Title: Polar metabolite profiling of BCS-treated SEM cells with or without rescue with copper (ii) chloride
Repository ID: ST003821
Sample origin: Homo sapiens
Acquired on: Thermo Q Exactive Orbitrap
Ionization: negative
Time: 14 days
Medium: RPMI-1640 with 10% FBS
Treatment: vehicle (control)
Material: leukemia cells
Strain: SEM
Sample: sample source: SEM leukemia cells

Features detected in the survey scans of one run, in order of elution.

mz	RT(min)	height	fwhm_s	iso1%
227.020	12.52	3.8e5	18	15
185.003	12.52	1.7e5	17	-
256.987	12.52	1.1e5	12	-
215.020	12.54	2.5e5	14	-
349.042	12.54	1.9e5	23	-
259.961	12.54	1.2e5	15	-
337.042	12.57	1.9e5	11	5
381.049	12.57	1.8e5	15	-
319.031	12.57	1.4e5	15	-
408.981	12.60	1.1e5	21	-
245.030	12.62	6.3e5	11	15
304.079	12.62	3.4e5	10	13
127.004	12.65	4.4e5	20	-
289.020	12.65	2.5e5	14	-
385.042	12.65	1.4e5	31	-
275.041	12.67	3.2e5	12	-
295.885	12.67	2.7e5	17	-
327.036	12.67	2.5e5	19	-
343.031	12.67	2.4e5	14	18
297.883	12.67	2.1e5	17	-
135.971	12.67	1.3e5	209	-
201.004	12.70	2.9e5	12	-
283.046	12.75	1.8e5	14	-
307.031	12.75	1.3e5	32	-
305.052	12.77	2.0e5	17	15
255.015	12.77	1.9e5	15	-
117.019	12.77	5.4e5	15	-
422.088	12.77	1.2e5	11	-
121.030	12.80	1.1e6	98	-
76.970	12.80	4.7e5	279	-
209.009	12.80	3.0e5	15	-
317.052	12.80	1.3e5	28	-
358.050	12.80	1.2e5	20	-
219.015	12.82	2.3e5	12	-
169.014	12.82	1.5e5	28	-
216.015	12.82	1.4e5	23	-
545.065	12.82	1.3e5	14	-
357.047	12.85	7.1e5	23	-
313.057	12.87	2.7e5	23	16
116.983	12.93	1.5e6	21	4
